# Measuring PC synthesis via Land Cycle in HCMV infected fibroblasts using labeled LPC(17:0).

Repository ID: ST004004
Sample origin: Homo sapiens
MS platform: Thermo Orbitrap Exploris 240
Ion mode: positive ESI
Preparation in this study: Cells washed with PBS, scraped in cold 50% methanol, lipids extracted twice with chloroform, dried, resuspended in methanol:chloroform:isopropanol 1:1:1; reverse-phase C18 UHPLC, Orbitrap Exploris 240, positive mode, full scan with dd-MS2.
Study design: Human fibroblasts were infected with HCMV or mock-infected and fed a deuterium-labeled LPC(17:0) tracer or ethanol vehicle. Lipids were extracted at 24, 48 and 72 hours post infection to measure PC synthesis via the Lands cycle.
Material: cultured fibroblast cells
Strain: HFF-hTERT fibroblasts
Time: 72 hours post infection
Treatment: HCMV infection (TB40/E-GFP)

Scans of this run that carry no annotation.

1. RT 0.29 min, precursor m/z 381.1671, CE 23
mz,intensity
56.8985,53
96.1339,59
182.0990,46
197.1542,52
272.0925,57
381.1671,999

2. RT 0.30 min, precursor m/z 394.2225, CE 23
mz,intensity
77.9095,883
105.1082,837
159.7387,777
162.3829,785
228.9674,999

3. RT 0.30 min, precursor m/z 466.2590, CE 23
mz,intensity
117.1425,999
219.2313,990
222.8100,981
223.9642,960

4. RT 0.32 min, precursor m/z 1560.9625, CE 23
mz,intensity
162.5254,911
231.0707,794
457.1072,842
695.0762,911
965.4075,889
1142.4376,999
1277.7869,992

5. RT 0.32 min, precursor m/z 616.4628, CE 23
mz,intensity
88.9780,999
133.0859,832
190.9096,749
228.9619,823
252.8600,719
436.8633,726
467.9390,734
494.0630,717
559.3353,822
605.0501,664

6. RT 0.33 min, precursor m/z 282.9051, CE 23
mz,intensity
54.7150,305
58.3778,296
67.8473,313
78.4000,305
93.2775,290
116.5447,315
116.7198,296
160.2187,339
222.9273,283
228.9726,999

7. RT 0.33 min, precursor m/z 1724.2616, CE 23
mz,intensity
159.8416,431
202.0892,999
213.2026,456
315.2984,437
356.5246,501
383.2491,418
384.7624,433
884.1157,607
1113.8563,522

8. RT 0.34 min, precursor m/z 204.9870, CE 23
mz,intensity
57.0404,89
72.1010,79
88.9781,151
202.0893,140
204.9872,999

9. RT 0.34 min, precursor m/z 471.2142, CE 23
mz,intensity
72.0443,124
78.0636,129
88.8763,122
228.9723,138
260.7723,122
261.2183,125
471.2150,999

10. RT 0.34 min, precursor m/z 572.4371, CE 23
mz,intensity
76.0366,999
136.9932,902
195.9897,878
219.7800,767
266.0785,990
345.9486,837
442.4894,771
487.8551,888
528.7755,991

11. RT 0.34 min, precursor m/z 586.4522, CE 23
mz,intensity
93.8959,888
247.2805,932
263.8456,924
270.8279,917
315.7480,999

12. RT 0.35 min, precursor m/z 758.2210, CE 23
mz,intensity
116.1008,46
149.0454,51
167.0553,64
202.0892,91
221.0849,155
225.0437,54
239.0956,193
281.0508,270
299.0619,999
355.0701,323
359.0277,410
361.8072,45
415.0368,324
429.0881,553
503.1072,613
563.9808,52
699.8931,48
758.2222,52

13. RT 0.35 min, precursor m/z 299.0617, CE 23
mz,intensity
55.8957,787
68.9887,950
136.9905,905
299.0615,999

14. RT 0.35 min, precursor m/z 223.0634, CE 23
mz,intensity
53.9759,204
77.0480,177
103.1283,194
171.0268,174
207.0334,172
218.8850,178
223.0638,999

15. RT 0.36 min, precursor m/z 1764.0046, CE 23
mz,intensity
150.1544,573
183.3190,640
189.8247,599
202.0894,999
228.9644,865
252.2019,552
272.3166,556
479.6327,562
699.4661,619
1247.0210,581

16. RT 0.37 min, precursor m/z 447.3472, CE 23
mz,intensity
54.9557,623
55.9108,536
82.9413,463
110.8721,477
200.1548,452
202.0893,999
219.2289,467
227.9585,587
280.1201,559

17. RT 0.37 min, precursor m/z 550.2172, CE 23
mz,intensity
64.0387,874
78.9448,915
245.1171,829
252.7675,999
355.3384,845
375.1597,932
388.9242,845
475.9023,875

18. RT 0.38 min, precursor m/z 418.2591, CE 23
mz,intensity
77.9466,313
117.0336,308
188.7901,274
190.9218,302
204.1511,300
228.9560,412
228.9716,999
339.9229,265

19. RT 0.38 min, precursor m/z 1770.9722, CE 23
mz,intensity
150.4189,182
156.9279,205
161.9740,185
202.0892,333
228.9659,999
327.1931,180
347.9163,173
472.3194,204
476.3820,179
570.0325,196
748.0524,206
953.7152,206
956.9158,205

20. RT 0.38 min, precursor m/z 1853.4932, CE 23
mz,intensity
197.6453,805
216.0743,995
250.4579,801
262.2034,986
384.2173,999
480.5117,792
681.7965,824
985.0454,952
1394.2513,801
1725.2153,916
1754.1515,926
1787.9325,901

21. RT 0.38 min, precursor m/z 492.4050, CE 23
mz,intensity
60.2805,918
69.7424,883
94.3230,889
123.5267,993
131.3049,837
142.6590,866
149.7841,902
198.1225,949
355.3585,920
445.6278,999

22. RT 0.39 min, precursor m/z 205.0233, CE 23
mz,intensity
76.9957,78
88.1054,64
88.9782,164
198.0919,69
202.0894,139
205.0233,999

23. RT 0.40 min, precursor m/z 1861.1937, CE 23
mz,intensity
152.5354,575
168.4301,553
169.7274,527
202.0894,999
293.1298,483
495.9941,515
594.0092,617
863.8281,602
1151.9032,668
1482.4568,664
1786.9708,631

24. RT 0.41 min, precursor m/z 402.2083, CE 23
mz,intensity
79.1023,328
80.9027,303
81.1015,386
164.8506,303
164.8611,296
228.9718,999
247.0322,324
262.0740,355
361.2448,334

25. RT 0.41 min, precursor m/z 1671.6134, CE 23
mz,intensity
154.6249,615
200.7426,487
202.0893,999
284.3763,569
435.8021,566
721.9902,526
773.8654,559

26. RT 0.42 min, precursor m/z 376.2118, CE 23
mz,intensity
92.9888,514
105.0859,546
173.7854,539
202.0894,999
272.2599,535

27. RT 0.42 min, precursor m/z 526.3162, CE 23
mz,intensity
58.0148,284
65.0170,218
71.0050,215
86.9388,204
96.9605,210
158.8652,217
160.1260,195
182.8100,235
189.9522,191
194.8279,236
228.9659,999
267.7143,233
309.1050,223
448.4926,210
508.2537,200

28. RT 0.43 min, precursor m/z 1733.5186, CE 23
mz,intensity
167.8546,806
171.3673,770
191.7303,919
405.0356,738
632.5734,734
677.4671,699
908.6099,865
1002.8217,793
1191.2815,999
1469.3188,800

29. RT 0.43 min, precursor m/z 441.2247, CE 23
mz,intensity
53.0250,29
91.0473,29
99.9856,29
162.0064,31
202.2574,32
228.9677,71
233.1554,30
240.1599,33
279.1432,31
288.8860,27
406.3470,33
441.2246,999

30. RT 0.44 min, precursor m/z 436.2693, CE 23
mz,intensity
50.5077,749
52.3682,693
70.1838,843
70.7950,769
72.1280,761
87.2326,784
88.9782,712
90.5444,769
91.7877,660
98.4736,785
118.7541,851
140.3967,694
159.6905,807
191.1268,766
198.2796,887
209.5393,999
318.4072,874

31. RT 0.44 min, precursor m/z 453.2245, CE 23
mz,intensity
203.0018,190
261.0835,223
315.9888,204
352.8493,197
453.2231,999

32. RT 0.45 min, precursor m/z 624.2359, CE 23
mz,intensity
115.0015,735
125.9203,716
129.0489,823
143.0444,812
193.2108,749
261.8792,768
285.9225,839
342.9508,962
375.7171,905
384.9987,803
509.5872,999

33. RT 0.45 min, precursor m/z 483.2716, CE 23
mz,intensity
55.9039,540
202.0893,999
228.9666,708
273.1204,607
352.0389,649

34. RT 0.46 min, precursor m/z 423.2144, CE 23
mz,intensity
88.9781,64
118.0674,50
228.9731,56
230.8335,56
275.1034,61
423.2139,999

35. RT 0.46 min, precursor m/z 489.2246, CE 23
mz,intensity
96.1008,55
178.8216,51
202.0893,89
238.2160,48
355.8155,52
401.0918,50
476.0670,54
489.2252,999

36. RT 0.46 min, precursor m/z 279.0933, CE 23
mz,intensity
84.0794,43
121.0245,49
157.1037,56
212.1650,44
224.2293,47
228.8894,46
279.0932,999

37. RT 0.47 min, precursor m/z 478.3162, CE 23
mz,intensity
135.9298,831
148.1939,805
152.9729,678
156.9483,802
337.3616,999
411.3700,799
466.3629,865

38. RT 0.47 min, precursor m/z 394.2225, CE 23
mz,intensity
72.9704,999
103.9768,855
105.1173,809
228.9601,936
228.9725,827
361.0915,944
369.4400,832
386.2722,781

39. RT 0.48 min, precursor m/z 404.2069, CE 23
mz,intensity
96.9206,752
129.1354,841
198.9111,734
290.7513,999
295.2500,764
351.3675,857

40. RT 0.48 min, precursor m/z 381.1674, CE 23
mz,intensity
90.1170,64
202.0893,84
279.1766,54
291.2081,50
292.9583,48
324.7909,59
371.4274,49
381.1668,999

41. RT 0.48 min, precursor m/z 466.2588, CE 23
mz,intensity
71.8771,999
102.8669,984
197.9531,834
270.7236,829
332.8092,879

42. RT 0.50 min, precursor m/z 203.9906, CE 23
mz,intensity
50.9195,165
105.9575,169
196.9457,160
202.0779,999
203.9910,835

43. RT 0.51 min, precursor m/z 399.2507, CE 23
mz,intensity
84.8860,196
202.0780,999
228.9688,197
375.1068,187

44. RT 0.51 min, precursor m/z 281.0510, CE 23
mz,intensity
58.0508,151
60.9196,149
202.0775,999
253.9896,178
281.0519,559

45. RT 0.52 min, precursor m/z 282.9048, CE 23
mz,intensity
141.1602,165
202.0776,999
228.9669,214
273.2070,133

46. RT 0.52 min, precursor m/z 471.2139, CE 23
mz,intensity
67.0834,106
73.0673,100
88.0508,100
96.0887,102
202.0776,669
286.8930,100
471.2135,999

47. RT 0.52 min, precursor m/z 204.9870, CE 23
mz,intensity
88.9784,148
183.1404,120
202.0780,621
204.9870,999

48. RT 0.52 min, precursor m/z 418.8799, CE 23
mz,intensity
192.2217,160
202.0774,999
279.1298,130
329.7675,130
386.7829,134

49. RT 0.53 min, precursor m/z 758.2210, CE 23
mz,intensity
149.0452,110
167.0559,81
202.0782,361
221.0852,118
225.0437,122
228.9595,65
228.9717,92
239.0952,155
281.0511,345
295.1037,89
299.0620,999
341.0183,155
355.0697,561
359.0278,352
415.0365,585
429.0886,578
503.1071,589
758.2155,92

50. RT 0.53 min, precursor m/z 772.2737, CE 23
mz,intensity
80.9480,301
156.1823,230
202.0777,999
219.8368,225
297.7211,205
309.2098,201
325.3679,241

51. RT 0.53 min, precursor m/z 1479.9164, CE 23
mz,intensity
202.0778,999
499.9700,176
701.7043,177
963.4097,217
997.1949,217
1100.8162,222
1204.5464,189
1466.0869,231

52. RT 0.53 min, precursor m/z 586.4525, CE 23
mz,intensity
78.0204,999
97.0721,842
112.8553,990
129.9601,988
201.8831,951
202.1138,811
277.2516,975
334.1310,849

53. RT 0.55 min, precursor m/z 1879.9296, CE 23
mz,intensity
158.6857,891
159.8129,940
167.9690,996
195.5428,942
286.7356,999
532.6442,872
698.2605,840
748.8724,897
1030.9124,899
1409.3785,912
1452.6205,989
1864.3593,920

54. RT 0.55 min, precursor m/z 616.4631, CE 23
mz,intensity
67.0865,949
105.8667,998
125.1586,961
212.1580,957
302.1745,927
310.7037,961
375.2986,955
561.1499,999

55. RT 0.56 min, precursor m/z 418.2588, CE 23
mz,intensity
62.0273,788
79.9280,810
88.9783,999
147.9187,783
358.0167,953
362.8052,760
384.1250,785
392.3925,831
408.3946,726

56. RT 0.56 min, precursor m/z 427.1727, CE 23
mz,intensity
84.0419,158
142.8973,161
228.9707,656
307.3070,171
414.0313,172
427.1730,999

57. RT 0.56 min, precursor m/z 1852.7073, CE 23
mz,intensity
202.0893,999
492.9764,537
550.8740,525
676.8207,453
702.5734,478
1334.2732,556

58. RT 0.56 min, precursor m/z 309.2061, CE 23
mz,intensity
81.8044,184
83.4359,195
90.8805,178
91.1971,195
103.2685,207
179.5190,197
228.9690,999
236.6243,190

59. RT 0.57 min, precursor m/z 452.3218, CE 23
mz,intensity
73.9936,619
119.9372,640
131.8940,620
203.1337,566
228.9653,999
293.1728,639
428.1068,619
443.2778,626

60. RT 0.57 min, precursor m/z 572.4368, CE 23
mz,intensity
68.0154,192
88.9779,200
116.0148,202
179.0803,199
228.9657,999
265.9642,203
323.7390,225
378.0005,218
411.2767,229
502.9940,208
527.8739,240
